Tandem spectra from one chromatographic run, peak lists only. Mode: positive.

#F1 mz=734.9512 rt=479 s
103.1187 / 7%, 133.0866 / 9%, 162.0234 / 24%, 165.0915 / 52%, 179.0499 / 49%, 184.0710 / 8%, 233.0580 / 19%, 308.0908 / 100%, 309.0952 / 14%, 690.9225 / 9%, 734.9500 / 91%

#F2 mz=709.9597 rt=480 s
89.0629 / 46%, 133.0872 / 67%, 188.1019 / 44%, 324.2615 / 45%, 521.2747 / 84%, 668.4136 / 100%, 668.9169 / 42%

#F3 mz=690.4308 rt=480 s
133.0905 / 3%, 550.5092 / 2%, 552.5504 / 3%, 646.9012 / 2%, 690.4305 / 100%

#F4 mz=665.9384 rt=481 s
89.0617 / 66%, 128.9552 / 32%, 133.0885 / 100%, 233.1955 / 28%

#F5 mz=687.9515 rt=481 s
646.3953 / 100%

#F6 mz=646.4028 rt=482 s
89.0599 / 2%, 133.0891 / 3%, 144.0784 / 1%, 631.3080 / 1%, 646.4023 / 100%

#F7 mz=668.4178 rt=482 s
132.9907 / 3%, 133.0854 / 5%, 668.4154 / 100%

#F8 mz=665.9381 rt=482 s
80.9465 / 35%, 89.0602 / 61%, 133.0863 / 100%, 624.3922 / 92%

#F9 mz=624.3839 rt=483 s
393.9714 / 3%, 413.9789 / 2%, 455.9871 / 2%, 475.9938 / 3%, 477.9899 / 5%, 540.0068 / 12%, 558.0167 / 4%, 622.0288 / 100%, 624.3846 / 10%

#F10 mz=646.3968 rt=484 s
89.0579 / 4%, 133.0876 / 5%, 602.8767 / 4%, 643.3785 / 4%, 646.3969 / 100%

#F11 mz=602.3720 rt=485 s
133.0833 / 2%, 239.1104 / 2%, 485.3603 / 2%, 599.3619 / 2%, 602.3705 / 100%

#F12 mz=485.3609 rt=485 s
128.9556 / 5%, 485.3623 / 100%

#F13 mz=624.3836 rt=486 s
475.9948 / 3%, 477.9898 / 5%, 540.0063 / 11%, 558.0194 / 3%, 622.0289 / 100%

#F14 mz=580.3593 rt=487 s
133.0877 / 3%, 519.2646 / 4%, 520.2725 / 4%, 580.3593 / 100%

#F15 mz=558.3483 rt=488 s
557.4507 / 2%, 558.3464 / 100%, 558.8475 / 63%

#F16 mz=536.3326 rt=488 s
128.9541 / 4%, 199.0868 / 4%, 497.2767 / 4%, 536.3314 / 100%

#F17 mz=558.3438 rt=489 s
128.9522 / 7%, 558.3435 / 100%

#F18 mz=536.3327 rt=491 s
120.9648 / 21%, 128.9537 / 30%, 311.2279 / 29%, 536.3336 / 100%

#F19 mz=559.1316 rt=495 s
207.0334 / 5%, 209.0327 / 4%, 223.0644 / 9%, 224.0631 / 4%, 225.0598 / 5%, 267.0003 / 4%, 269.0030 / 5%, 281.0519 / 4%, 283.0480 / 7%, 301.2103 / 4%, 355.0721 / 8%, 356.0732 / 6%, 357.0727 / 11%, 559.1315 / 100%

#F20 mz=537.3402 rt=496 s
73.0459 / 5%, 207.0286 / 6%, 223.0632 / 11%, 224.0657 / 7%, 225.0471 / 10%, 266.9994 / 12%, 281.0547 / 10%, 282.0502 / 5%, 285.0121 / 12%, 355.0715 / 29%, 356.0723 / 7%, 357.0698 / 7%, 535.2748 / 9%, 537.3397 / 100%

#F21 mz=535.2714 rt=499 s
266.9987 / 2%, 281.0532 / 1%, 282.2808 / 3%, 355.0711 / 5%, 434.2461 / 1%, 435.2560 / 4%, 447.2186 / 4%, 448.2201 / 2%, 497.2773 / 1%, 506.2284 / 3%, 507.2742 / 12%, 508.2825 / 3%, 521.2437 / 1%, 535.2704 / 100%

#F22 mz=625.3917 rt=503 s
393.9715 / 4%, 413.9784 / 3%, 415.9724 / 2%, 455.9868 / 3%, 475.9933 / 3%, 477.9899 / 5%, 540.0057 / 12%, 541.0107 / 3%, 558.0171 / 4%, 622.0290 / 100%, 623.0321 / 25%, 625.3914 / 6%

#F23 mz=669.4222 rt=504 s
327.2337 / 7%, 607.3628 / 8%, 608.3578 / 11%, 669.4205 / 100%

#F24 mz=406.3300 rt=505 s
321.2080 / 57%, 339.2195 / 100%, 360.3268 / 49%, 361.3290 / 30%, 406.3340 / 28%

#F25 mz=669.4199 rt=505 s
607.3671 / 4%, 609.3815 / 4%, 669.4199 / 100%

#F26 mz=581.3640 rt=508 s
381.2919 / 4%, 397.3648 / 9%, 398.3734 / 4%, 558.0073 / 4%, 581.3653 / 100%

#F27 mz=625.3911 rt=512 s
393.9722 / 3%, 455.9871 / 2%, 475.9947 / 2%, 477.9909 / 4%, 540.0074 / 13%, 541.0099 / 3%, 558.0178 / 4%, 622.0286 / 100%, 623.0317 / 24%, 625.3928 / 5%

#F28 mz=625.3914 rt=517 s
289.9431 / 2%, 331.9549 / 2%, 393.9719 / 4%, 415.9718 / 2%, 455.9896 / 3%, 475.9943 / 3%, 477.9926 / 5%, 540.0076 / 13%, 541.0094 / 3%, 558.0163 / 5%, 622.0288 / 100%, 623.0317 / 25%, 625.3926 / 7%

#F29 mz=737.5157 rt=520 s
89.0610 / 5%, 133.0861 / 4%, 146.0930 / 4%, 184.0726 / 7%, 735.4794 / 6%, 735.9904 / 9%, 737.5178 / 100%

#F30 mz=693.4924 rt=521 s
226.2553 / 3%, 268.2736 / 7%, 300.8033 / 4%, 357.2776 / 5%, 690.4158 / 6%, 690.9172 / 6%, 691.4277 / 4%, 693.4914 / 100%

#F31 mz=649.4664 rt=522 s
184.8857 / 5%, 226.2527 / 2%, 233.1828 / 2%, 254.2110 / 2%, 327.2301 / 2%, 646.3973 / 13%, 646.8956 / 9%, 647.3904 / 5%, 647.8923 / 2%, 649.4641 / 100%

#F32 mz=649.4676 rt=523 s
128.9542 / 3%, 171.0686 / 4%, 268.2785 / 3%, 611.5014 / 4%, 645.9007 / 3%, 646.4010 / 18%, 646.9028 / 6%, 647.3915 / 8%, 647.4348 / 4%, 649.4639 / 100%

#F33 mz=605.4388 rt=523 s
602.3716 / 2%, 602.8802 / 2%, 603.3964 / 2%, 605.4383 / 100%

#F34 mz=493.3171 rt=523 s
381.1921 / 5%, 493.3123 / 100%

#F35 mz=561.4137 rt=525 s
184.8888 / 10%, 558.3552 / 5%, 559.1368 / 5%, 561.4155 / 100%

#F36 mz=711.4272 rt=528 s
133.0832 / 3%, 177.1300 / 3%, 191.1074 / 2%, 233.1903 / 3%, 333.2000 / 3%, 708.4659 / 3%, 708.9581 / 5%, 709.4171 / 2%, 709.4545 / 3%, 711.4277 / 100%

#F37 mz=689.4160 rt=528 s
121.0686 / 1%, 165.0888 / 1%, 233.1909 / 3%, 277.2206 / 1%, 278.2201 / 1%, 281.2512 / 2%, 311.1859 / 2%, 357.2786 / 1%, 508.4712 / 1%, 633.1451 / 2%, 637.3639 / 2%, 686.9483 / 1%, 687.4413 / 1%, 689.4154 / 100%

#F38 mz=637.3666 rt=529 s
132.9874 / 5%, 634.1497 / 65%, 635.1486 / 100%, 635.4333 / 2%, 637.3690 / 52%

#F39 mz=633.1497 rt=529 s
149.0452 / 3%, 223.0636 / 9%, 224.0628 / 4%, 225.0586 / 3%, 268.9970 / 3%, 281.0530 / 7%, 285.0114 / 4%, 299.0638 / 3%, 343.0125 / 3%, 355.0707 / 10%, 356.0701 / 10%, 357.0682 / 16%, 373.0998 / 4%, 633.1503 / 100%

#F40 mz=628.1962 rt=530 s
223.0641 / 57%, 225.0465 / 16%, 267.0002 / 38%, 281.0526 / 41%, 285.0109 / 27%, 299.0619 / 29%, 341.0192 / 16%, 355.0707 / 100%, 356.0715 / 30%, 357.0689 / 21%, 359.0291 / 18%, 371.1018 / 18%, 625.3925 / 76%, 626.3959 / 20%

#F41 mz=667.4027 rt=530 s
233.1905 / 4%, 277.2139 / 1%, 285.2419 / 1%, 289.1754 / 1%, 311.1855 / 1%, 333.2008 / 2%, 355.2090 / 1%, 363.1750 / 1%, 407.2076 / 1%, 408.2102 / 1%, 525.5128 / 1%, 637.8998 / 1%, 664.9309 / 1%, 667.4036 / 100%

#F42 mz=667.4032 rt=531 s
165.0944 / 2%, 233.1855 / 1%, 277.2151 / 3%, 311.1826 / 3%, 311.6896 / 1%, 312.2852 / 1%, 451.2312 / 1%, 463.2771 / 2%, 495.2601 / 2%, 525.5085 / 1%, 664.4329 / 1%, 664.9285 / 2%, 665.4225 / 2%, 667.4034 / 100%

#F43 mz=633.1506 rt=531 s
121.0653 / 7%, 223.0643 / 7%, 225.0676 / 5%, 277.2158 / 7%, 287.0097 / 5%, 355.0658 / 11%, 356.0704 / 9%, 357.0739 / 18%, 371.0971 / 5%, 373.1032 / 6%, 630.3659 / 16%, 630.8783 / 7%, 631.3694 / 6%, 633.1489 / 100%

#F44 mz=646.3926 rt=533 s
233.1954 / 8%, 277.2120 / 7%, 355.2655 / 14%, 615.3874 / 6%, 646.3934 / 100%

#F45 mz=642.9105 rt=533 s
184.8876 / 62%, 277.2208 / 77%, 355.2544 / 100%, 357.2672 / 63%

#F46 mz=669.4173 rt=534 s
667.4033 / 17%, 667.4910 / 5%, 667.9082 / 16%, 669.4180 / 100%

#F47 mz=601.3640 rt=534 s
121.0655 / 2%, 147.0815 / 1%, 165.0901 / 1%, 233.1942 / 2%, 277.2151 / 1%, 311.1834 / 1%, 598.3975 / 1%, 601.3639 / 100%

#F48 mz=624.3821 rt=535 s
393.9711 / 2%, 455.9895 / 2%, 475.9944 / 2%, 477.9892 / 4%, 540.0061 / 11%, 558.0182 / 4%, 622.0286 / 100%

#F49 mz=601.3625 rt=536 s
121.0663 / 3%, 165.0891 / 1%, 233.1891 / 2%, 267.1590 / 1%, 277.2154 / 2%, 287.1596 / 1%, 311.1827 / 1%, 463.2710 / 1%, 545.2990 / 1%, 595.3438 / 1%, 599.4283 / 1%, 601.3636 / 100%

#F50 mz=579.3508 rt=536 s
121.0644 / 2%, 133.0874 / 1%, 147.0845 / 1%, 184.8904 / 1%, 200.1035 / 1%, 233.1892 / 2%, 234.1927 / 1%, 243.1172 / 1%, 277.2194 / 2%, 311.1897 / 1%, 451.2349 / 1%, 463.2665 / 1%, 576.8891 / 1%, 579.3500 / 100%

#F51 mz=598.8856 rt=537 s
597.3347 / 100%

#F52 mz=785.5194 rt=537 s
117.0914 / 3%, 166.0942 / 2%, 184.0747 / 9%, 226.2561 / 9%, 268.2723 / 6%, 377.2452 / 2%, 421.2239 / 2%, 502.2613 / 5%, 522.5215 / 4%, 523.5240 / 3%, 651.3847 / 2%, 785.5171 / 100%

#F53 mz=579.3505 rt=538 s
121.0637 / 1%, 133.0972 / 1%, 165.0904 / 1%, 184.8908 / 2%, 233.1902 / 3%, 277.2212 / 1%, 397.3652 / 1%, 407.2138 / 1%, 507.2918 / 1%, 523.2879 / 1%, 537.3357 / 1%, 579.3499 / 100%

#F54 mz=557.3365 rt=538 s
80.9486 / 1%, 121.0640 / 1%, 147.0816 / 1%, 217.1723 / 1%, 225.0452 / 1%, 233.1946 / 1%, 242.8533 / 1%, 501.7756 / 1%, 557.3369 / 100%

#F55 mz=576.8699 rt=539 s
121.0644 / 85%, 184.8887 / 86%, 233.1955 / 100%, 242.8453 / 66%

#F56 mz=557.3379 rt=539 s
121.0659 / 1%, 184.8877 / 2%, 216.9256 / 1%, 223.0624 / 1%, 233.1905 / 3%, 284.8118 / 1%, 407.2133 / 1%, 463.2657 / 2%, 551.3140 / 1%, 557.3381 / 100%

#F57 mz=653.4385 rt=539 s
357.2773 / 1%, 616.3622 / 1%, 653.4396 / 100%

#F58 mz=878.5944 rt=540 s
254.2150 / 2%, 280.2740 / 2%, 298.2399 / 1%, 538.5171 / 2%, 556.5253 / 2%, 599.4332 / 2%, 858.6229 / 2%, 874.5826 / 2%, 875.5826 / 3%, 878.5984 / 100%

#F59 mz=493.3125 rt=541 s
361.1885 / 6%, 493.3141 / 100%

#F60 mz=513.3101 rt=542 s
80.9454 / 5%, 142.9374 / 10%, 184.8895 / 6%, 193.0967 / 6%, 256.2647 / 8%, 283.2611 / 10%, 463.2729 / 5%, 464.2744 / 5%, 513.3111 / 100%

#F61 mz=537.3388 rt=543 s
155.0676 / 2%, 184.8900 / 6%, 242.8399 / 2%, 282.2796 / 8%, 299.0657 / 2%, 299.3030 / 3%, 495.2985 / 11%, 496.3032 / 4%, 535.3264 / 15%, 535.8264 / 12%, 537.3385 / 100%

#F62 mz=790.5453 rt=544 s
124.0824 / 1%, 133.0896 / 1%, 184.0756 / 2%, 254.2165 / 1%, 255.2186 / 1%, 790.5425 / 100%

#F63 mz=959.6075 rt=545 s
133.0867 / 1%, 168.0787 / 1%, 179.1053 / 1%, 277.2179 / 1%, 955.6600 / 1%, 959.6061 / 100%

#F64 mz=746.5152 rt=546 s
164.9205 / 1%, 184.0758 / 1%, 222.8812 / 1%, 254.2136 / 1%, 282.2865 / 1%, 746.5179 / 100%

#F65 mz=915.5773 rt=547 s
164.9200 / 1%, 915.5795 / 100%

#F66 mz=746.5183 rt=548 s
142.9364 / 2%, 164.9192 / 3%, 215.8878 / 2%, 222.8797 / 3%, 224.8761 / 3%, 282.8378 / 1%, 746.5184 / 100%

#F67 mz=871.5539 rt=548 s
142.9392 / 1%, 164.9191 / 2%, 264.8457 / 1%, 268.2782 / 1%, 871.5536 / 100%

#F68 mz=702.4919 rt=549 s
133.0884 / 1%, 431.2764 / 1%, 449.2935 / 1%, 698.9525 / 1%, 700.4676 / 1%, 702.4921 / 100%

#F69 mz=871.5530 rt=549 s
142.9392 / 3%, 268.2752 / 2%, 871.5524 / 100%

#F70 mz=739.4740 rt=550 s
142.9378 / 3%, 164.9221 / 13%, 669.4125 / 2%, 736.6136 / 2%, 739.4753 / 100%

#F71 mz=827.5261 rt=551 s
133.0875 / 1%, 164.9205 / 2%, 222.8794 / 2%, 268.2779 / 1%, 566.5563 / 6%, 567.5476 / 1%, 827.5259 / 100%

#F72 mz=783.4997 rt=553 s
99.0813 / 1%, 267.2898 / 1%, 277.2126 / 1%, 308.3091 / 2%, 309.3102 / 2%, 454.3004 / 1%, 464.2829 / 3%, 502.2597 / 2%, 522.5288 / 3%, 523.5334 / 1%, 524.4919 / 1%, 780.6512 / 2%, 781.5057 / 2%, 783.5014 / 100%

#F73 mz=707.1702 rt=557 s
73.0480 / 3%, 142.9366 / 2%, 223.0635 / 4%, 225.0586 / 2%, 266.9986 / 4%, 281.0490 / 3%, 299.0599 / 2%, 300.0605 / 2%, 301.0596 / 2%, 343.0164 / 3%, 355.0694 / 6%, 356.0703 / 3%, 357.0641 / 5%, 707.1686 / 100%

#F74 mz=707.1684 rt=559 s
184.8904 / 2%, 223.0622 / 6%, 225.0577 / 4%, 283.0527 / 3%, 341.0216 / 2%, 355.0692 / 5%, 356.0719 / 3%, 357.0651 / 4%, 705.4828 / 3%, 707.1686 / 100%

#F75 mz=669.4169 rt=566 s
80.9474 / 4%, 184.8891 / 3%, 199.1502 / 3%, 245.1513 / 2%, 309.2589 / 6%, 319.2450 / 3%, 337.2536 / 3%, 341.0159 / 3%, 355.2617 / 7%, 356.2699 / 2%, 357.2850 / 3%, 667.4615 / 3%, 669.4185 / 100%

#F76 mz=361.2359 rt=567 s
184.8892 / 17%, 361.2364 / 100%

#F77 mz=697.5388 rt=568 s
184.8887 / 5%, 211.1600 / 5%, 268.2998 / 6%, 321.2436 / 40%, 322.2499 / 11%, 323.2621 / 35%, 324.2620 / 12%, 397.2730 / 37%, 398.2777 / 9%, 416.3152 / 5%, 694.5082 / 15%, 695.5211 / 91%, 697.5315 / 100%

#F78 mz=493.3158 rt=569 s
184.8883 / 2%, 187.0409 / 4%, 208.0446 / 2%, 243.1139 / 2%, 490.3364 / 12%, 491.3412 / 9%, 493.3137 / 100%

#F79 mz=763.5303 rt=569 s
184.0745 / 5%, 216.9227 / 2%, 228.2050 / 2%, 337.2518 / 2%, 763.5333 / 100%

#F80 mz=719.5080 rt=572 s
265.2734 / 3%, 719.5078 / 100%

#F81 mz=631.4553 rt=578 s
80.9470 / 1%, 223.0642 / 3%, 355.0700 / 2%, 356.0714 / 2%, 628.4001 / 3%, 631.4549 / 100%

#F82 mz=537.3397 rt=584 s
142.9389 / 8%, 223.0675 / 1%, 256.2615 / 1%, 281.2907 / 1%, 282.2780 / 11%, 283.2818 / 2%, 299.3042 / 2%, 497.2831 / 1%, 499.2773 / 2%, 537.3397 / 100%

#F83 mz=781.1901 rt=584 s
223.0621 / 5%, 224.0656 / 3%, 281.0500 / 3%, 282.0523 / 3%, 283.0474 / 5%, 285.0122 / 3%, 310.3184 / 4%, 341.0227 / 3%, 343.0161 / 3%, 355.0708 / 11%, 356.0726 / 5%, 357.0718 / 7%, 358.0706 / 4%, 781.1867 / 100%

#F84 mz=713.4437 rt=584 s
164.9184 / 3%, 216.9249 / 3%, 242.8477 / 3%, 711.5253 / 3%, 713.4440 / 100%

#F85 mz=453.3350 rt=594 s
80.9463 / 3%, 82.9461 / 3%, 184.8875 / 3%, 187.0363 / 100%, 188.0401 / 13%, 189.0431 / 3%, 270.3132 / 2%, 450.2928 / 28%, 451.2910 / 5%, 453.3332 / 9%

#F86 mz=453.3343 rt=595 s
184.8890 / 10%, 187.0367 / 100%, 188.0414 / 8%, 338.1617 / 3%, 450.2933 / 26%, 451.2968 / 10%, 453.3355 / 10%

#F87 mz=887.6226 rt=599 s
198.8609 / 1%, 216.9237 / 1%, 307.2613 / 2%, 308.2636 / 1%, 887.6208 / 100%

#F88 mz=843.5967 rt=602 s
307.2661 / 2%, 397.2708 / 7%, 398.2734 / 2%, 675.4998 / 3%, 677.5093 / 23%, 678.5167 / 11%, 679.5081 / 2%, 699.4940 / 2%, 843.5960 / 100%

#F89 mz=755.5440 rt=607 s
216.9261 / 1%, 308.2655 / 1%, 419.2599 / 1%, 695.5127 / 1%, 697.4828 / 1%, 699.4965 / 2%, 700.4840 / 1%, 717.4924 / 1%, 755.5435 / 100%

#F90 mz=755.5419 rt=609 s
196.8616 / 3%, 208.8907 / 3%, 269.2484 / 3%, 400.7234 / 3%, 695.5280 / 3%, 697.4846 / 4%, 699.4898 / 5%, 717.5009 / 7%, 718.5208 / 4%, 723.4922 / 7%, 753.4797 / 3%, 753.5245 / 3%, 755.5439 / 100%

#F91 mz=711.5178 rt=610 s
89.0588 / 1%, 709.1636 / 1%, 711.5164 / 100%

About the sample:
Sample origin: Homo sapiens
MS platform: maXis
Preparation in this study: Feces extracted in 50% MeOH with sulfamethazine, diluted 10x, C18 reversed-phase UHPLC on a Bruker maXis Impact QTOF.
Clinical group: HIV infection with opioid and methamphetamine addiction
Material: feces
Treatment: with buffer
Extract: 50% methanol
Method: C18 RP-UHPLC, Bruker maXis Impact
Data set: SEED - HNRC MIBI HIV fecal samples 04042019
